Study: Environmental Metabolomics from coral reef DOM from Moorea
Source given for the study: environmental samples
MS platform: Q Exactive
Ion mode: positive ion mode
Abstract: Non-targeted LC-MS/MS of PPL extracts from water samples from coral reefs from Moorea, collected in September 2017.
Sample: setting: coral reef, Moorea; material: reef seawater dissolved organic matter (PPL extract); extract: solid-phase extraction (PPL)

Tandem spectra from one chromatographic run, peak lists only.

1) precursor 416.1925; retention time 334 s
large (>10%): [399.1670 381.1553 367.1399 363.1446 353.1608 349.1291 335.1496 321.1343 317.1389 303.1232 245.1020 227.0909 213.0755 195.0658 167.0709 155.0707 137.0600 111.0444]

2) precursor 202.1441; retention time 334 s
large (>10%): [170.1179 153.0913 142.1230 135.0807 125.0963 107.0857 97.1014 83.0858]
small (<10%): [171.1017 157.1227 152.1073 124.1123 111.0806 109.1014 100.1123 93.0701 81.0702 79.0546]

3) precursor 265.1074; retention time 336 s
large (>10%): [265.1079 207.0657 149.0238]
small (<10%): [247.1326 247.0950 219.1380 219.1017 205.1226 205.0853 187.1121 177.0912 173.0966 163.0754 159.1172 159.0809 145.1015 131.0859 119.0858]

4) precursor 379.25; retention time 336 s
large (>10%): [361.1673 361.1286 347.1608 343.1555 315.1599 297.1490 287.1290 269.1525 255.1386 241.1227 227.1078 207.1579 157.1014 133.0863 123.0808 117.0550 89.0600 87.0443]

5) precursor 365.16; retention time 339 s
large (>10%): [365.1592 347.1862 347.1501 329.1758 329.1386 319.1555 301.1441 287.1287 283.1335 273.1490 255.1384 241.1232 227.1069 213.1276 199.1127 173.0960 157.1016 99.0444]

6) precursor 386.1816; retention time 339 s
large (>10%): [369.1548 351.1819 351.1438 337.1282 333.1703 333.1330 323.1489 319.1176 309.1331 305.1382 291.1226 287.1278 277.1432 273.1126 259.1333 245.1176 227.1071 217.1229]

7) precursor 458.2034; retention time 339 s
large (>10%): [441.1796 423.1665 409.1497 405.1521 391.1391 377.1617 373.1271 363.1449 359.1496 345.1343 331.1184 327.1229 317.1391 303.1231 299.1280 285.1132 257.1179 117.0548]

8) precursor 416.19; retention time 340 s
large (>10%): [381.1545 367.1396 363.1443 353.1604 349.1292 339.1448 335.1493 331.1180 321.1337 317.1389 303.1227 289.1076 285.1129 275.1282 243.1026 215.1075 117.0549 89.0600]

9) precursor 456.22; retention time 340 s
large (>10%): [439.1506 421.1900 421.1399 407.1264 403.1823 403.1281 393.1538 389.1185 379.1350 375.1870 375.1422 361.1289 357.1710 343.1558 343.1181 315.1233 297.1124 287.1284]

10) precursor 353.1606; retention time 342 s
large (>10%): [353.1595 335.1499 317.1389 289.1442 275.1284 271.1335 257.1180 247.1327 229.1226 215.1075 201.1283 187.1122 173.0965 161.0967 159.1173 159.0810 145.1015 119.0857]

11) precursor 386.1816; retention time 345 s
large (>10%): [369.1549 351.1818 351.1439 337.1283 333.1699 333.1331 323.1491 319.1178 305.1384 291.1230 287.1277 277.1433 273.1122 259.1327 245.1179 231.1029 190.1595]
small (<10%): [217.1227]

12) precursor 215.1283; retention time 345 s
large (>10%): [159.1020 103.0392 95.0857]
small (<10%): [215.1258 155.0707 151.0757 141.0912 123.0807 109.0650 105.0701 97.0650 95.0495 93.0701 81.0702 79.0545]

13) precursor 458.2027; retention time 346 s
large (>10%): [447.3485 423.1668 409.1508 405.1929 405.1485 391.1389 377.1602 373.1265 363.1451 359.1497 345.1342 331.1487 331.1180 303.1232 299.1281 285.1126 271.1335 133.0861]

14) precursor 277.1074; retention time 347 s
large (>10%): [259.0968 231.1022 217.0865 189.0913 183.0657 135.0807 123.0443 121.0287]
small (<10%): [277.1077 241.0861 215.1070 213.0918 185.0963 173.0964 171.0809 161.0964 121.0650 95.0493]

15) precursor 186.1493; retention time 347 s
large (>10%): [186.1492 154.1230 137.0964 134.0967 119.0858 109.1014 95.0857 93.0701 91.0544]
small (<10%): [169.1226 136.1124 124.1123 112.1122 112.0758 100.0759 95.0494 81.0702 79.0545]

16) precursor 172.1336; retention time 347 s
large (>10%): [155.1070 109.1015]
small (<10%): [172.1337 137.0964 119.0858 111.0806 107.0857 95.0858 93.0702 91.0544 85.0651 83.0858 81.0702]

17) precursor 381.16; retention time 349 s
large (>10%): [363.1822 363.1444 345.1712 345.1334 317.1754 317.1391 303.1234 299.1644 289.1443 285.1127 271.1333 257.1550 257.1179 243.1390 229.1227 215.1076 173.0963 171.1174]

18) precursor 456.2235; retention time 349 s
large (>10%): [439.1511 421.1987 421.1388 403.1793 393.1512 375.1849 375.1413 361.1280 357.1712 343.1511 343.1246 329.1390 325.1440 301.1436 287.1281 227.1072 184.0737 104.1070]

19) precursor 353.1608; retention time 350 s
large (>10%): [353.1591 335.1499 317.1389 293.1396 289.1442 275.1287 257.1179 247.1332 243.1386 233.1173 229.1225 215.1072 201.0912 187.1120 173.0963 157.1016 119.0857 109.0652]

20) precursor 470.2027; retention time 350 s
large (>10%): [453.1744 435.1601 421.1494 417.2042 417.1453 407.1737 403.1342 389.1574 375.1425 371.1920 371.1466 357.1684 357.1332 329.1386 315.1234 311.1287 269.1182 171.0656]

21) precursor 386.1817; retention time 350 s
large (>10%): [369.1548 351.1816 351.1443 337.1286 333.1703 333.1335 323.1495 319.1180 309.1339 305.1384 291.1233 287.1280 277.1436 273.1127 259.1333 245.1177 231.1025 217.1228]

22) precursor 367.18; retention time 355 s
large (>10%): [367.1751 349.1657 331.1552 303.1595 289.1438 285.1490 275.1284 271.1333 257.1165 243.1382 229.1228 225.1286 215.1078 187.1122 173.0967 171.1171 157.1018 109.0650]

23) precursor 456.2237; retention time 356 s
large (>10%): [447.3484 439.1496 421.1957 421.1469 407.1258 403.1807 403.1372 393.1521 375.1865 375.1404 361.1670 361.1261 357.1704 343.1555 343.1176 315.1228 311.1279 297.1484]

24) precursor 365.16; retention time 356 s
large (>10%): [365.1597 347.1869 347.1499 329.1757 329.1384 319.1547 305.1395 301.1444 287.1281 259.1320 241.1225 227.1076 213.1284 203.1069 199.1122 171.1168 157.1012 99.0443]

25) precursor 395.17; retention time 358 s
large (>10%): [395.1706 377.1588 363.1517 359.1501 349.1668 331.1543 317.1393 313.1434 299.1281 289.1447 271.1333 257.1175 243.1384 229.1226 211.1124 173.0964 171.1172 164.0710]

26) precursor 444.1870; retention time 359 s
large (>10%): [409.1883 409.1407 395.1283 391.1803 391.1299 381.1542 377.1666 377.1193 363.1848 363.1425 359.1497 349.1287 331.1551 331.1177 317.1389 313.1437 303.1233 289.1078]

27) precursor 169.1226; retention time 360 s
large (>10%): [133.1015 111.0807 107.0858 105.0701 93.0701 91.0544]
small (<10%): [169.1231 151.1121 137.0601 123.1170 123.0807 113.0599 109.1014 109.0650 95.0857 95.0493 81.0702 79.0546]

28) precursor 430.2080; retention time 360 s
large (>10%): [395.1734 395.1320 381.1577 377.1603 363.1446 349.1659 349.1286 345.1337 335.1496 335.1129 331.1548 317.1389 303.1232 299.1281 289.1078 275.1286 271.1329 257.1170]

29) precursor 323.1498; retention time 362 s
large (>10%): [323.1484 305.1751 305.1388 277.1439 259.1335 245.1178 231.1384 227.1072 217.1232 203.1071 199.1124 175.1122 171.1174 161.0966 159.1176 157.1016 119.0857 109.0651]

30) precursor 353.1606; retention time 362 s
large (>10%): [353.1593 335.1490 317.1386 307.1545 289.1441 275.1284 271.1334 257.1180 247.1339 229.1228 215.1075 187.1120 173.0964 171.1170 161.0966 159.1170 157.1014 145.1019]

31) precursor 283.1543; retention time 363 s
large (>10%): [283.1543 265.1436 251.1285 247.1331 233.1177 227.1282 205.1231 205.0867 191.1070 177.0912 163.1122 163.0757 145.1016 135.1171 121.1015 119.0859 107.0858 95.0856]

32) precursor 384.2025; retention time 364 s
large (>10%): [367.1766 367.1385 349.1656 349.1281 335.1501 331.1543 321.1703 321.1335 317.1392 303.1594 303.1227 289.1435 289.1077 285.1489 271.1335 257.1534 243.1384 229.1233]

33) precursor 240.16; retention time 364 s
large (>10%): [240.1583 208.1337 191.1070 176.1073 165.1278]
small (<10%): [223.1335 190.1231 184.0974 161.0841 159.0805 148.1121 137.0961 136.0759 133.1013 123.0808 113.0961 110.0602 107.0857]

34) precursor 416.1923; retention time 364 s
large (>10%): [399.1640 398.2365 381.1547 367.1390 363.1817 363.1439 353.1595 349.1284 335.1491 331.1177 321.1337 317.1387 303.1592 303.1228 289.1072 257.1171 233.1176 215.1077]

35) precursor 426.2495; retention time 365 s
large (>10%): [426.2525 409.1973 408.2400 391.1773 373.1669 345.1714 277.1444 231.1388 184.0972 173.0816 119.0859 114.0916 109.0650 99.0443 97.0649 96.0810 94.0654 79.0545]

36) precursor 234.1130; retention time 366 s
large (>10%): [234.1120 121.0650]
small (<10%): [216.1037 202.0869 188.1084 152.0790 151.0758 148.0758 139.1122 129.0916 124.0840]

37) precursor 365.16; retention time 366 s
large (>10%): [365.1604 347.1506 117.0549 99.0443]
small (<10%): [347.1879 329.1757 329.1388 319.1551 301.1455 301.1149 287.1288 259.1330 241.1219 213.1279 199.1125 171.1171 157.1013 119.0857]

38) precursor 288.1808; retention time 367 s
large (>10%): [288.1798 256.1548 228.1600 224.1288 206.1181 146.1178 129.0912 114.0916 111.0443 96.0810]
small (<10%): [180.1387 178.1230 161.0814 143.0706 129.0549 115.0756 97.0650 83.0494]

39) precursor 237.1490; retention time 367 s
large (>10%): [237.1490 219.1385 181.0864 177.1278 159.1173]
small (<10%): [219.1024 191.1069 177.0914 173.1332 163.0756 137.0601 135.0806 131.0860 121.0651 119.0857 109.0652 107.0858 93.0701]

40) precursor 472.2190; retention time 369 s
large (>10%): [447.3461 437.1852 423.1678 419.1689 405.1587 401.1550 391.1796 387.1417 377.1626 373.1654 363.1442 359.1499 331.1551 317.1385 299.1279 133.0863 109.0650 89.0600]

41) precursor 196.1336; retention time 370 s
large (>10%): [196.1337 178.1231 150.0917]
small (<10%): [164.1073 163.0996 152.1074 150.1279 136.0758 133.0650 122.0969 109.1015 108.0810 107.0857 105.0702 95.0858]

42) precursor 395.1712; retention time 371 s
large (>10%): [395.1699 377.1588 359.1492 349.1662 331.1544 317.1390 313.1437 299.1282 289.1434 285.1488 271.1335 257.1182 215.1073 211.1131 173.0961 157.1019 119.0858 109.0650]

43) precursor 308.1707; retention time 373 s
large (>10%): [205.1077 187.0970 173.0814 155.0707 119.0706 101.0600 87.0444]
small (<10%): [291.1444 290.1781 290.1415 276.1245 262.1469 259.1184 248.1297 211.1334 191.0920 137.0964 105.0548]

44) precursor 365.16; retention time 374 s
large (>10%): [365.1585 347.1874 347.1495 329.1756 329.1388 319.1548 305.1395 301.1447 287.1290 273.1494 259.1335 241.1229 227.1073 199.1120 157.1015 145.1017 119.0861 107.0858]

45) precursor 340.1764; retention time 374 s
large (>10%): [340.1803 323.1855 323.1494 305.1750 305.1386 291.1231 287.1284 277.1441 273.1121 259.1335 245.1177 231.1382 227.1075 217.1231 207.1021 201.1277 199.1121 173.1327]

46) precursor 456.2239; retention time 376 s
large (>10%): [447.3477 421.1946 421.1458 407.1775 403.1775 393.1490 389.1637 375.1844 371.1495 361.1654 361.1272 357.1710 347.1509 343.1559 343.1183 329.1385 315.1597 297.1485]

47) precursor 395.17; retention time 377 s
large (>10%): [395.1698 377.1597 359.1877 359.1488 349.1660 345.1345 331.1545 317.1388 313.1442 299.1288 289.1438 271.1338 257.1167 243.1378 229.1220 187.1120 157.1016 119.0859]

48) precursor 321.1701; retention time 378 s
large (>10%): [321.1700 303.1593 303.1239 285.1487 275.1646 275.1284 257.1544 243.1385 243.1018 229.1228 215.1076 201.1284 201.0920 187.1120 173.0969 171.1170 159.1169 145.1014]

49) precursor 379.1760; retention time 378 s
large (>10%): [379.1756 361.1665 343.1546 333.1708 315.1599 301.1439 297.1489 287.1648 283.1334 273.1490 255.1394 241.1223 227.1069 213.1279 171.1174 157.1014 107.0857 87.0444]

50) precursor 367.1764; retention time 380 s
large (>10%): [367.1751 350.1667 349.1660 331.1546 303.1597 289.1438 285.1488 271.1333 243.1382 229.1233 215.1071 187.1122 173.0964 161.0964 157.1014 117.0912 117.0549 107.0857]

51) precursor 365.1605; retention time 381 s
large (>10%): [365.1594 347.1865 347.1493 329.1754 329.1389 319.1544 301.1800 301.1438 287.1281 283.1693 255.1384 241.1226 227.1073 213.1279 203.1072 199.1121 171.1172 157.1015]

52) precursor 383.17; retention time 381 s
large (>10%): [383.1679 366.1618 365.1599 333.1337 319.1545 305.1391 287.1284 273.1123 259.1322 245.1179 227.1081 217.1228 185.0960 173.0966 157.1017 133.1015 119.0858 109.0652]

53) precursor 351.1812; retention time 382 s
large (>10%): [351.1822 333.1707 333.1331 315.1595 305.1387 287.1646 273.1459 273.1133 269.1541 259.1331 245.1172 227.1076 199.1122 185.0968 171.1171 159.1173 157.1014 145.1017]

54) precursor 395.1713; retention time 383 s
large (>10%): [395.1695 377.1561 363.1407 359.1493 349.1658 331.1542 317.1392 313.1440 299.1288 285.1490 285.1126 271.1336 257.1165 229.1228 215.1077 173.0966 157.1015 133.1015]

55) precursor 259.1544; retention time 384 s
large (>10%): [259.1544 203.1281 189.1125 171.1019 153.0913 135.0807 125.0963 107.0857 97.1014 83.0858]
small (<10%): [157.1226 143.1070 111.0807 109.1014 93.0701 83.0494 81.0702 79.0546]

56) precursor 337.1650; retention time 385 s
large (>10%): [337.1660 319.1546 301.1437 291.1592 273.1490 259.1336 245.1543 241.1228 231.1385 217.1232 213.1280 203.1067 199.1120 185.1327 171.1172 161.0965 157.1013 145.1016]

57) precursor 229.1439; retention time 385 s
large (>10%): [229.1439 173.1177 155.1069 137.0964 119.0858 109.1015]
small (<10%): [169.0864 165.0914 137.0601 111.0807 109.0650 103.0392 95.0857 93.0701 91.0544 85.0650 83.0858 81.0702]

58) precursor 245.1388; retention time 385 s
large (>10%): [245.1387 227.1274 189.1125 171.1019 157.1017 153.0915 135.0807 125.0963 107.0857 97.1014 93.0701 83.0858 81.0702 79.0546]
small (<10%): [185.1326 171.1173 143.0862 111.0807]

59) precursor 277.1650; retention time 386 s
large (>10%): [259.1540 231.1380 227.1282 217.1228 203.1280 189.1126 153.0914 135.0807 125.0964 107.0858 97.1014 83.0858]
small (<10%): [232.1337 171.1175 171.1020 157.1017 93.0701 79.0546]

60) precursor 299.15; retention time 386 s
large (>10%): [299.1468 281.1378 267.1221 249.1120 235.1324 221.1175 207.1023 203.1071 189.0916 179.1068 175.1121 161.0968 147.0809 135.0807 133.1014 121.1015 119.0857 93.0702]

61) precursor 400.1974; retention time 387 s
large (>10%): [383.1719 365.1595 351.1443 347.1491 337.1645 333.1335 323.1487 319.1540 315.1226 305.1385 301.1435 291.1589 287.1277 273.1491 259.1334 245.1183 204.1753 117.0549]

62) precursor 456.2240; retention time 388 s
large (>10%): [447.3477 421.1933 421.1471 407.1776 403.1760 393.1981 389.1635 376.3333 375.1841 371.1496 361.1674 343.1553 325.1441 315.1232 305.2588 301.1438 271.1339 109.0649]

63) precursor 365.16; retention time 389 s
large (>10%): [365.1589 347.1860 347.1494 329.1754 329.1382 319.1541 305.1390 301.1798 301.1439 287.1280 259.1342 255.1394 241.1226 227.1073 199.1125 171.1168 157.1017 107.0857]

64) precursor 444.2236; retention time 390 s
large (>10%): [409.1940 409.1464 395.1777 395.1264 391.1780 377.1609 367.1772 363.1420 359.1502 349.1641 349.1304 335.1494 331.1552 331.1179 317.1386 303.1231 299.1279 109.0651]

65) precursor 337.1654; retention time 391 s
large (>10%): [337.1647 319.1544 301.1438 291.1596 273.1491 259.1332 245.1537 231.1385 217.1228 213.1279 203.1073 199.1120 171.1172 159.1174 157.1015 145.1018 133.1014 107.0859]

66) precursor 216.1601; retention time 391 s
large (>10%): [184.1337 156.1387 149.0965 139.1120 138.1280 121.1014]
small (<10%): [185.1176 167.1069 166.1229 131.0858 111.1171 107.0857 97.1014 97.0650 95.0857 93.0701 81.0702 79.0545]

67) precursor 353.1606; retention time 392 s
large (>10%): [353.1621 335.1495 317.1753 303.1234 293.1413 289.1443 275.1284 257.1165 247.1329 243.1381 233.1172 229.1225 215.1073 187.1124 173.0965 161.0966 145.1016 133.1013]

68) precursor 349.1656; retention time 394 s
large (>10%): [349.1651 331.1914 331.1551 317.1456 313.1439 303.1596 285.1491 271.1338 257.1541 243.1378 229.1227 215.1063 211.1130 183.1174 173.0967 157.1017 145.1015 119.0859]

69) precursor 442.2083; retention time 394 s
large (>10%): [425.1810 407.1688 393.1571 389.2036 389.1556 379.1763 375.1430 365.1592 361.1654 347.1502 329.1387 315.1599 315.1229 301.1437 287.1282 283.1328 269.1174 241.1227]

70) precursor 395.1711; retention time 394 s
large (>10%): [395.1671 377.1576 363.1403 331.1543 317.1393 303.1601 299.1287 289.1435 285.1483 271.1336 243.1386 229.1231 211.1123 173.0964 159.0813 157.1019 133.1012 109.0653]

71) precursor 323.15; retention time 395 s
large (>10%): [323.1482 305.1746 305.1384 287.1644 259.1335 245.1174 231.1382 217.1230 203.1072 199.1124 185.0964 175.1120 171.1172 161.0964 159.1173 157.1015 145.1016 119.0857]

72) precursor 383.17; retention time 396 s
large (>10%): [365.1560 333.1339 305.1388 287.1648 287.1285 273.1137 259.1333 245.1172 241.1238 231.1026 227.1073 217.1233 213.1284 199.1125 187.1121 173.0961 171.1172 161.0968]

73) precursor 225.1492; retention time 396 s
large (>10%): [225.1488 207.1385 161.1329 121.1014]
small (<10%): [193.0864 179.1434 165.0915 151.0760 149.0965 147.0806 137.0967 123.0806 119.0858 109.1014 107.0858 105.0702 95.0857 81.0702]

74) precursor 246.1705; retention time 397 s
large (>10%): [246.1703 229.1439 228.1599 172.1336 154.1230 137.0963 109.1014]
small (<10%): [197.1177 173.1176 155.1069 136.1123 127.1120 119.0858 111.1171 95.0857 93.0700 91.0544 81.0701]
